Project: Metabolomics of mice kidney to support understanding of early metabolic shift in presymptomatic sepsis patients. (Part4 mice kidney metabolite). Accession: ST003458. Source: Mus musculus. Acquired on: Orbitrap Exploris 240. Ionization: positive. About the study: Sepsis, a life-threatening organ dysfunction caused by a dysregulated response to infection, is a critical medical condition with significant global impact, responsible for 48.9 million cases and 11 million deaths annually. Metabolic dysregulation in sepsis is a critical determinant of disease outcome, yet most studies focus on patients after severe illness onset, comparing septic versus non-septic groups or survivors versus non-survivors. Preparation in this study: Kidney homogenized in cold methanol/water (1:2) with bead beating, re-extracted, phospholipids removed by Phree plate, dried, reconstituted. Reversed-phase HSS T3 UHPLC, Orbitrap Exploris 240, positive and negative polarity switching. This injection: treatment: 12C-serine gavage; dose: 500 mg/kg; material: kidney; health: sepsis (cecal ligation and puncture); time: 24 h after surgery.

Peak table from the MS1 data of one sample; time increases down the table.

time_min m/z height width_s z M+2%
6.36 726.894 1.5e6 3 2 -
6.36 452.255 1.5e6 3 - -
6.36 401.240 1.5e6 3 - -
6.36 327.201 1.4e6 3 - -
6.36 418.891 1.3e6 3 3 -
6.36 187.108 1.2e6 3 - -
6.36 695.421 1.2e6 3 - -
6.36 343.216 1.1e6 3 - -
6.36 503.325 9.1e5 3 - -
6.36 435.264 9.0e5 3 - -
6.36 444.318 8.8e5 3 - -
6.36 590.334 8.7e5 3 3 -
6.36 593.316 8.1e5 3 - -
6.36 534.267 6.4e5 4 - -
6.36 395.727 6.2e5 3 - -
6.36 836.456 5.9e5 3 - -
6.36 821.444 5.8e5 3 - -
6.36 467.734 5.4e5 3 - -
6.36 375.159 5.2e5 3 - -
6.36 561.958 5.0e5 3 3 -
6.36 656.344 4.7e5 3 - -
6.36 490.282 4.4e5 5 - -
6.36 330.202 4.3e5 5 - -
6.36 737.885 4.2e5 3 - -
6.36 547.966 3.5e5 4 3 -
6.37 620.375 1.9e6 3 - -
6.37 424.482 1.8e6 2 - -
6.37 847.454 1.4e6 3 2 -
6.37 617.137 1.4e6 3 2 -
6.37 424.231 1.4e6 3 - -
6.37 475.277 1.3e6 3 3 -
6.37 447.269 1.2e6 3 - -
6.37 712.413 1.2e6 3 2 -
6.37 287.137 1.1e6 3 - -
6.37 319.140 9.8e5 3 - -
6.37 654.786 9.8e5 3 - -
6.37 474.293 9.2e5 3 - -
6.37 638.320 8.8e5 3 - -
6.37 604.346 7.5e5 3 - -
6.37 782.934 7.1e5 3 2 -
6.37 584.377 6.7e5 3 - -
6.37 823.181 6.2e5 3 - -
6.37 822.513 6.1e5 3 - -
6.37 423.222 6.0e5 3 - -
6.37 378.758 6.0e5 3 - -
6.37 536.803 5.1e5 3 2 -
6.37 529.262 4.7e5 3 - -
6.37 708.396 4.3e5 5 - -
6.37 497.235 4.0e5 3 - -
6.39 387.224 2.1e6 3 - -
6.39 329.150 1.9e6 3 - -
6.39 617.388 1.7e6 3 2 -
6.39 507.267 1.5e6 3 2 -
6.39 505.276 1.5e6 3 - -
6.39 757.381 1.4e6 3 2 -
6.39 261.127 1.3e6 3 - -
6.39 333.156 1.3e6 3 - -
6.39 426.175 1.2e6 3 - -
6.39 272.185 1.1e6 4 - -
6.39 373.245 1.1e6 3 - -
6.39 628.691 9.6e5 3 3 -
6.39 409.206 9.5e5 3 - -
6.39 375.224 8.6e5 3 - -
6.39 583.276 5.8e5 3 - -
6.39 728.466 5.8e5 3 - -
6.39 582.776 4.9e5 3 - -
6.39 253.164 4.5e5 4 - -
6.39 659.388 4.4e5 3 - -
6.39 395.226 4.1e5 3 - -
6.39 691.707 3.9e5 3 - -
6.40 366.202 2.4e6 3 1 -
6.40 486.779 1.5e6 3 - -
6.40 393.746 1.1e6 3 - -
6.40 532.778 9.7e5 3 - -
6.40 475.988 7.5e5 3 2 -
6.40 353.734 5.8e5 3 - -
6.40 388.184 5.5e5 4 - -
6.40 562.322 5.3e5 3 - -
6.40 951.470 4.9e5 3 - -
6.40 484.722 3.5e5 3 - -
6.41 720.889 2.7e6 3 2 -
6.41 687.335 2.7e6 3 2 -
6.41 610.636 2.1e6 3 3 -
6.41 354.200 1.9e6 3 1 -
6.41 576.827 1.7e6 3 2 -
6.41 711.873 1.7e6 3 2 -
6.41 720.639 1.7e6 3 2 -
6.41 629.817 1.2e6 3 - -
6.41 384.887 1.2e6 3 3 -
6.41 295.129 1.1e6 3 - -
6.41 757.435 1.1e6 3 - -
6.41 621.288 7.7e5 3 - -
6.41 609.039 5.8e5 3 - -
6.41 675.360 5.6e5 3 - -
6.41 960.849 5.4e5 3 - -
6.41 524.264 4.7e5 9 3 -
6.41 442.764 4.6e5 3 2 -
6.41 439.267 4.5e5 5 - -
6.41 548.810 3.9e5 3 - -
6.42 620.892 2.5e6 3 - -
6.42 621.142 1.7e6 3 - -
6.42 620.642 1.4e6 3 - -
6.42 621.393 7.7e5 3 - -
6.42 827.520 7.2e5 3 - -
6.42 520.832 6.1e5 3 - -
6.42 513.279 4.8e5 4 - -
6.42 630.364 4.5e5 2 - -
6.43 649.342 2.8e6 3 2 -
6.43 410.258 2.7e6 3 2 -
6.43 306.145 1.8e6 3 - -
6.43 469.811 8.6e5 3 - -
6.43 701.419 8.1e5 3 1 -
6.43 402.233 8.0e5 3 - -
6.43 429.258 7.1e5 3 - -
6.43 564.265 5.5e5 3 - -
6.43 574.867 5.4e5 3 - -
6.43 786.394 4.3e5 5 - -
6.43 391.200 3.8e5 6 - -
6.44 504.510 2.7e6 3 - -
6.44 346.216 2.5e6 3 - -
6.44 504.260 2.3e6 5 2 -
6.44 638.987 1.2e6 3 3 -
6.44 474.260 1.2e6 3 2 -
6.44 474.511 1.0e6 3 - -
6.44 396.740 1.0e6 3 - -
6.44 520.255 9.8e5 3 - -
6.44 347.171 8.6e5 3 - -
6.44 407.229 6.2e5 3 - -
6.44 393.250 6.2e5 4 - -
6.44 584.346 5.6e5 3 - -
6.44 781.449 5.6e5 3 - -
6.44 525.971 5.2e5 3 - -
6.44 627.321 4.7e5 4 - -
6.44 318.202 4.4e5 6 - -
6.44 390.740 3.9e5 5 - -
6.45 213.160 2.7e6 6 1 -
6.45 202.078 2.2e6 9 1 -
6.45 564.343 1.8e6 3 3 -
6.45 535.869 1.6e6 3 - -
6.45 555.362 1.5e6 3 - -
6.45 778.938 1.4e6 3 2 -
6.45 530.273 1.2e6 3 3 -
6.45 531.806 1.2e6 3 2 -
6.45 519.628 1.2e6 3 - -
6.45 657.633 1.2e6 3 3 -
6.45 794.907 9.9e5 3 - -
6.45 615.308 7.1e5 3 - -
6.45 598.800 6.5e5 3 2 -
6.45 613.331 6.5e5 5 2 -
6.45 557.323 6.0e5 2 - -
6.45 603.408 6.0e5 3 - -
6.45 565.343 6.0e5 3 - -
6.45 203.086 5.7e5 17 - -
6.45 797.743 5.1e5 3 3 -
6.45 686.388 5.0e5 4 - -
6.45 572.377 3.5e5 5 - -
6.46 216.123 2.4e6 3 - -
6.46 202.107 2.4e6 3 - -
6.46 272.089 1.0e6 3 - -
6.46 619.980 9.2e5 3 3 -
6.46 596.834 7.9e5 3 - -
6.46 559.329 6.9e5 3 1 -
6.46 334.140 6.8e5 5 - -
6.46 336.192 5.8e5 5 - -
6.47 733.902 2.5e6 3 2 -
6.47 458.587 1.5e6 4 3 -
6.47 316.223 1.1e6 5 - -
6.47 474.292 8.3e5 3 - -
6.47 664.301 8.3e5 5 2 -
6.47 463.823 7.3e5 3 - -
6.47 583.377 6.5e5 5 2 -
6.47 744.892 6.3e5 3 2 -
6.47 392.149 6.0e5 3 - -
6.47 391.238 5.9e5 3 - -
6.47 618.346 5.8e5 3 - -
6.47 421.256 5.7e5 3 - -
6.47 477.271 5.5e5 5 - -
6.48 595.664 2.7e6 3 3 -
6.48 324.156 2.6e6 3 - -
6.48 346.138 2.3e6 3 - -
6.48 676.682 2.3e6 3 3 -
6.48 784.083 1.8e6 3 3 -
6.48 86.096 1.7e6 3 - -
6.48 588.565 1.6e6 3 - -
6.48 850.431 1.5e6 3 2 -
6.48 267.168 1.5e6 3 - -
6.48 573.817 1.5e6 3 2 -
6.48 450.761 1.2e6 3 - -
6.48 645.327 1.2e6 3 - -
6.48 521.316 1.0e6 2 - -
6.48 249.127 9.8e5 2 - -
6.48 359.229 9.0e5 3 - -
6.48 588.314 8.8e5 3 2 -
6.48 507.763 8.1e5 3 2 -
6.48 649.869 7.6e5 3 - -
6.48 718.882 7.5e5 3 2 -
6.48 658.360 6.8e5 3 - -
6.48 819.124 6.8e5 3 - -
6.48 371.228 6.7e5 4 - -
6.48 893.494 6.4e5 3 - -
6.48 616.001 5.8e5 3 - -
6.48 384.722 5.3e5 3 - -
6.48 364.190 5.2e5 3 - -
6.48 700.454 5.2e5 3 - -
6.48 381.211 3.7e5 4 - -
6.50 334.180 2.1e6 4 1 -
6.50 636.685 1.6e6 5 3 -
6.50 604.318 8.2e5 3 3 -
6.50 493.787 6.9e5 3 - -
6.50 356.161 6.2e5 7 - -
6.50 117.070 5.4e5 4 - -
6.50 625.845 4.1e5 3 - -
6.50 377.185 3.9e5 3 - -
6.51 308.161 2.5e6 3 - -
6.51 492.818 2.2e6 3 2 -
6.51 478.317 2.2e6 4 2 -
6.51 373.281 1.9e6 3 - -
6.51 330.143 1.6e6 3 - -
6.51 417.217 1.3e6 2 - -
6.51 543.812 1.0e6 3 - -
6.51 839.003 9.6e5 3 2 -
6.51 285.124 9.0e5 2 - -
6.51 570.294 6.8e5 2 - -
6.51 646.034 6.8e5 3 3 -
6.51 683.853 6.2e5 3 - -
6.51 600.337 5.8e5 3 - -
6.51 470.298 5.7e5 3 - -
6.51 694.381 5.6e5 5 2 -
6.51 316.128 5.1e5 4 - -
6.51 478.016 5.1e5 4 - -
6.52 227.175 2.1e6 4 - -
6.52 309.145 1.6e6 3 - -
6.52 776.102 1.6e6 3 3 -
6.52 790.661 8.4e5 3 2 -
6.52 317.147 8.3e5 3 - -
6.52 715.923 6.0e5 3 2 -
6.52 822.775 5.6e5 3 3 -
6.52 747.883 4.9e5 4 2 -
6.52 808.419 4.5e5 4 - -
6.52 794.415 4.4e5 3 - -
6.52 800.115 4.2e5 3 - -
6.52 414.248 3.8e5 3 - -
6.52 632.931 3.7e5 3 - -
6.52 495.797 3.6e5 3 - -
6.53 533.349 2.0e6 3 2 -
6.53 529.302 1.7e6 3 - -
6.53 288.192 1.7e6 3 - -
6.53 603.001 1.5e6 3 3 -
6.53 401.287 1.4e6 3 - -
6.53 166.086 1.2e6 3 - -
6.53 571.962 1.1e6 3 3 -
6.53 72.081 1.0e6 6 - -
6.53 787.955 1.0e6 3 2 -
6.53 636.358 9.9e5 3 - -
6.53 185.128 7.6e5 5 - -
6.53 382.245 7.4e5 3 - -
6.53 130.086 6.2e5 3 - -
6.53 446.260 5.5e5 6 - -
6.53 497.620 5.0e5 3 - -
6.53 788.757 4.5e5 3 - -
6.53 394.234 4.4e5 3 - -
6.53 790.407 4.2e5 3 2 -
6.53 666.430 3.5e5 3 - -
6.54 660.352 2.7e6 3 2 -
6.54 297.127 2.5e6 3 - -
6.54 880.132 1.5e6 3 3 -
6.54 586.300 1.3e6 3 2 -
6.54 484.276 1.3e6 3 3 -
6.54 491.250 1.2e6 3 - -
6.54 818.440 1.2e6 3 1 -
6.54 661.103 1.2e6 3 - -
6.54 670.425 1.1e6 3 - -
6.54 335.716 1.1e6 3 - -
6.54 423.224 8.9e5 3 - -
6.54 689.359 8.5e5 3 - -
6.54 534.296 7.6e5 3 - -
6.54 689.609 7.5e5 3 - -
6.54 725.910 7.5e5 3 2 -
6.54 430.265 7.0e5 6 - -
6.54 578.953 6.9e5 3 3 -
6.54 673.357 6.7e5 3 2 -
6.54 486.256 6.7e5 3 - -
6.54 587.683 6.1e5 3 - -
6.54 310.174 6.0e5 3 - -
6.54 360.213 5.8e5 3 - -
6.54 526.961 5.4e5 3 3 -
6.54 328.708 5.1e5 3 - -
6.54 647.351 5.0e5 3 - -
6.54 656.409 4.7e5 3 - -
6.54 612.340 4.5e5 3 - -
6.54 414.188 4.4e5 3 - -
6.54 452.248 4.3e5 3 - -
6.54 576.309 4.0e5 3 - -
6.54 666.393 3.8e5 3 - -
6.54 438.232 3.7e5 3 - -
6.55 787.913 2.3e6 3 2 -
6.55 256.166 1.7e6 3 - -
6.55 366.202 1.7e6 3 - -
6.55 257.150 1.5e6 2 - -
6.55 657.431 1.1e6 3 - -
6.55 682.379 9.6e5 3 1 -
6.55 485.251 9.5e5 2 - -
6.55 388.184 9.2e5 3 - -
6.55 296.158 9.0e5 3 - -
6.55 409.242 7.0e5 5 - -
6.55 614.076 6.8e5 3 - -
6.55 682.130 5.6e5 3 2 -
6.55 416.251 5.1e5 6 - -
6.55 381.723 5.1e5 3 - -
6.55 613.826 5.1e5 3 - -
6.55 581.326 4.9e5 3 - -
6.55 689.108 4.5e5 3 - -
6.55 601.788 4.5e5 3 - -
6.55 442.270 4.4e5 4 - -
6.55 909.506 4.0e5 3 - -
6.55 449.240 3.8e5 8 - -
6.55 417.169 3.6e5 3 - -
6.56 522.290 2.4e6 3 3 -
6.56 485.327 2.1e6 3 - -
6.56 364.227 1.7e6 3 - -
6.56 580.293 1.7e6 3 3 -
6.56 554.539 1.5e6 3 - -
6.56 264.146 1.4e6 3 - -
6.56 345.214 1.3e6 3 - -
6.56 782.931 1.3e6 3 2 -
6.56 320.161 1.2e6 3 - -
6.56 554.288 1.0e6 3 2 -
6.56 503.325 9.5e5 3 - -
6.56 613.309 8.6e5 3 - -
6.56 690.385 7.0e5 3 - -
6.56 575.324 5.0e5 4 - -
6.56 367.194 4.8e5 3 - -
6.56 252.166 4.8e5 3 - -
6.56 265.139 4.3e5 3 - -
6.56 689.883 4.2e5 3 - -
6.56 701.402 4.0e5 3 - -
6.56 506.334 3.8e5 5 - -
6.56 555.041 3.8e5 3 - -
6.56 809.954 3.8e5 3 - -
6.57 651.917 1.6e6 3 2 -
6.57 434.947 1.6e6 3 3 -
6.57 253.152 1.5e6 3 - -
6.57 716.391 1.5e6 3 - -
6.57 461.334 9.5e5 2 - -
6.57 590.294 6.0e5 3 - -
6.57 764.792 4.4e5 3 - -
6.58 132.102 2.5e6 3 - -
6.58 509.201 1.9e6 3 - -
6.58 487.219 1.8e6 3 - -
6.58 716.642 1.8e6 3 2 -
6.58 282.143 1.4e6 3 - -
6.58 620.340 1.3e6 3 2 -
6.58 578.359 1.3e6 3 2 -
6.58 540.260 1.1e6 3 - -
6.58 201.123 7.2e5 3 - -
6.58 598.356 6.7e5 3 - -
6.58 775.407 6.5e5 3 3 -
6.58 364.187 5.8e5 3 - -
6.58 955.186 4.5e5 3 - -
6.59 741.462 2.5e6 3 1 -
6.59 359.229 2.3e6 3 1 -
6.59 651.706 2.2e6 3 3 -
6.59 542.799 2.0e6 3 2 -
6.59 377.185 1.9e6 3 - -
6.59 694.720 1.6e6 3 3 -
6.59 553.838 1.5e6 2 - -
6.59 295.165 1.5e6 3 - -
6.59 738.651 1.5e6 3 - -
6.59 500.765 1.4e6 3 2 -
6.59 469.602 1.2e6 3 3 -
6.59 697.705 1.2e6 3 3 -
6.59 738.149 1.0e6 3 - -
6.59 472.326 9.4e5 3 - -
6.59 558.832 8.3e5 3 - -
6.59 514.372 7.4e5 3 - -
6.59 535.791 7.1e5 3 - -
6.59 743.388 7.0e5 3 - -
6.59 381.211 6.7e5 3 - -
6.59 522.339 6.7e5 3 - -
6.59 806.947 6.6e5 3 2 -
6.59 744.056 6.3e5 3 - -
6.59 382.226 3.8e5 4 - -
6.60 590.413 2.6e6 3 - -
6.60 511.347 2.5e6 3 - -
6.60 368.216 2.4e6 3 - -
6.60 687.386 2.3e6 3 3 -
6.60 302.208 2.1e6 3 - -
6.60 489.275 2.1e6 3 2 -
6.60 703.900 2.0e6 3 2 -
6.60 738.400 1.7e6 3 2 -
6.60 644.909 1.7e6 3 2 -
6.60 536.309 1.7e6 3 - -
6.60 699.418 1.5e6 3 2 -
6.60 546.387 1.4e6 3 - -
6.60 430.276 1.2e6 3 3 -
6.60 437.201 1.1e6 3 - -
6.60 288.192 1.1e6 3 - -
6.60 453.228 1.1e6 3 - -
6.60 636.702 9.9e5 3 - -
6.60 670.414 9.4e5 3 1 -
